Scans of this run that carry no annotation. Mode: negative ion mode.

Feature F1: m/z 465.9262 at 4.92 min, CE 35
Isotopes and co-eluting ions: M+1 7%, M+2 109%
ProductMz  INTENSITY
108.9016  100
149.9770  5
149.9840  5
149.9989  5
150.0064  5
150.0416  45
182.8340  11
282.0839  79
283.0880  8
356.0154  18

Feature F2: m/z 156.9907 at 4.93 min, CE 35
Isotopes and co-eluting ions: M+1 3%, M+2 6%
ProductMz  INTENSITY
59.0135  100

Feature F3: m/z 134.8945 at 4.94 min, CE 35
ProductMz  INTENSITY
59.0134  5
99.9254  36
107.0357  6
134.8942  100

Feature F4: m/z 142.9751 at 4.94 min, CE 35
ProductMz  INTENSITY
59.0135  100
75.8150  1
81.1994  1
88.6466  1
96.4403  1
110.4066  2
123.3427  1

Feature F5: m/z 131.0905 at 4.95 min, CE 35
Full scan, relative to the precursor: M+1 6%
ProductMz  INTENSITY
51.0062  23
58.0353  25
131.0901  100

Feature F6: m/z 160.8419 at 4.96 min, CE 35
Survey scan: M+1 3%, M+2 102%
ProductMz  INTENSITY
50.9535  5
59.0134  12
71.0133  6
97.8759  6
128.8324  7
135.0857  6
160.8417  100

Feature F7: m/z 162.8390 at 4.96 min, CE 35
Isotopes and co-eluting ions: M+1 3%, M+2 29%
ProductMz  INTENSITY
51.5895  8
57.5672  10
69.2864  8
93.9918  7
145.7729  8
162.8385  100

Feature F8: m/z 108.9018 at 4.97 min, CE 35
ProductMz  INTENSITY
53.0750  93
53.3072  95
66.1163  90
71.4055  92
75.5603  100

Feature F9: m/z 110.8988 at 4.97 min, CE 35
ProductMz  INTENSITY
57.8348  92
82.7306  100
104.5931  95

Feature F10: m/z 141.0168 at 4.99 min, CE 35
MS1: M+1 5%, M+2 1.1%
ProductMz  INTENSITY
53.8832  1
59.0135  100
63.5856  1
80.6850  1
87.8070  1

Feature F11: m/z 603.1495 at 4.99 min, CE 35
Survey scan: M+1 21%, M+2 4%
ProductMz  INTENSITY
133.0151  2
150.0417  46
151.0451  2
152.9955  3
245.0426  10
246.0463  2
282.0840  100
283.0875  9
284.0878  4
320.0576  16

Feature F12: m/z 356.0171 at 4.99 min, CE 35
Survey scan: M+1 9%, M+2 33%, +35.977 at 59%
ProductMz  INTENSITY
75.0451  2
105.9341  2
107.0357  3
108.0857  3
133.0150  20
134.8942  7
150.0417  100
265.3241  2
282.0840  68
333.2624  2

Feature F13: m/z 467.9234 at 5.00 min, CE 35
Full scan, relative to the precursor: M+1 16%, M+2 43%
ProductMz  INTENSITY
59.0134  12
108.9016  54
110.8986  77
150.0416  43
152.9951  28
184.8313  18
245.0428  83
246.0463  22
282.0840  100
356.0163  14

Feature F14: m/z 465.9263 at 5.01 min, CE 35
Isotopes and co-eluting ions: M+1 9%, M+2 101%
ProductMz  INTENSITY
78.9586  13
108.9016  22
150.0023  2
150.0418  9
152.9954  40
171.0058  14
182.8339  2
245.0428  100
282.0837  19
356.0164  5

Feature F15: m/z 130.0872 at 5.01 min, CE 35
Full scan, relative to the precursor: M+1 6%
ProductMz  INTENSITY
50.8586  2
56.7698  2
61.5287  2
65.6249  2
83.3741  2
101.0680  2
104.2008  2
112.9815  2
128.3416  2
130.0870  100

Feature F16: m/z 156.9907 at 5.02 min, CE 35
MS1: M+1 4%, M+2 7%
ProductMz  INTENSITY
59.0135  100

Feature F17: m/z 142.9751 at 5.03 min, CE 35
ProductMz  INTENSITY
55.5395  1
58.2194  1
59.0135  100
60.0168  1
60.4041  1
69.2415  1
87.1561  1
92.3569  1
130.3544  1
135.3671  1

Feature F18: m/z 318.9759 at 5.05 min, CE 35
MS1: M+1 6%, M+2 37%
ProductMz  INTENSITY
78.9587  48
108.0198  4
133.0151  13
150.0417  61
151.0449  10
152.9954  62
171.0060  26
245.0428  100
282.0841  23
283.0876  10

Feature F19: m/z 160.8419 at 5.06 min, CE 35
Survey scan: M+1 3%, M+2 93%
ProductMz  INTENSITY
54.9354  7
54.9493  8
59.0134  14
137.9595  8
147.8302  10
160.8416  100

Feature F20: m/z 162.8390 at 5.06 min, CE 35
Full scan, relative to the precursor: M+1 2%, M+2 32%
ProductMz  INTENSITY
67.7138  10
78.6632  9
139.0295  9
147.5096  8
150.2666  10
162.8385  100

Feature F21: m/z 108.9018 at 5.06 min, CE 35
ProductMz  INTENSITY
71.0386  90
79.9975  90
90.0508  100
93.9396  96

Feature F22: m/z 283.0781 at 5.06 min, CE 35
ProductMz  INTENSITY
61.9880  100
107.0358  3
108.0199  6
126.0301  3
133.0151  19
134.0123  3
134.0185  10
150.0417  53
151.0387  9
151.0450  33

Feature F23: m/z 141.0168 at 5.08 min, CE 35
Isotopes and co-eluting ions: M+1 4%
ProductMz  INTENSITY
59.0135  100
86.5558  1
116.5367  1

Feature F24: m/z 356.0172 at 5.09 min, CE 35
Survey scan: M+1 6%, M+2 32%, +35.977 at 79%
ProductMz  INTENSITY
65.0961  13
108.9015  17
121.0419  12
133.0148  15
134.8941  100
150.0418  83
282.0835  62

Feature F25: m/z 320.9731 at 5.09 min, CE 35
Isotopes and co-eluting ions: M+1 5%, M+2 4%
ProductMz  INTENSITY
78.9587  41
96.9692  4
133.0150  5
150.0417  15
152.8547  4
152.9954  60
171.0057  17
214.7864  3
245.0427  100
282.0839  11

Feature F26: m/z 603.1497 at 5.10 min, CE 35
ProductMz  INTENSITY
78.9585  5
94.9246  3
149.9840  3
150.0416  6
152.9953  31
171.0058  8
245.0428  100
246.0462  6
282.0841  16
318.9745  3

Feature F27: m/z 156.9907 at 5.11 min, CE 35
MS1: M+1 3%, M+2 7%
ProductMz  INTENSITY
59.0135  100

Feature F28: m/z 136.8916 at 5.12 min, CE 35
ProductMz  INTENSITY
53.8996  11
62.0428  11
70.9137  10
70.9251  10
86.0398  11
93.0340  13
99.9254  30
114.0535  11
134.0586  11
136.8913  100

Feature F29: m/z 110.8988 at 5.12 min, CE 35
ProductMz  INTENSITY
55.0168  86
56.8928  100
71.0192  88
73.9092  85

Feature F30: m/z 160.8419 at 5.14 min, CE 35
ProductMz  INTENSITY
59.0134  11
63.0345  7
147.0940  6
160.8417  100

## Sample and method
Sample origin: Vibrio cholerae
MS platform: Thermo Fusion Orbitrap
Sample: strain: N16961 background; method: hilic neg; material: bacterial cells
Study: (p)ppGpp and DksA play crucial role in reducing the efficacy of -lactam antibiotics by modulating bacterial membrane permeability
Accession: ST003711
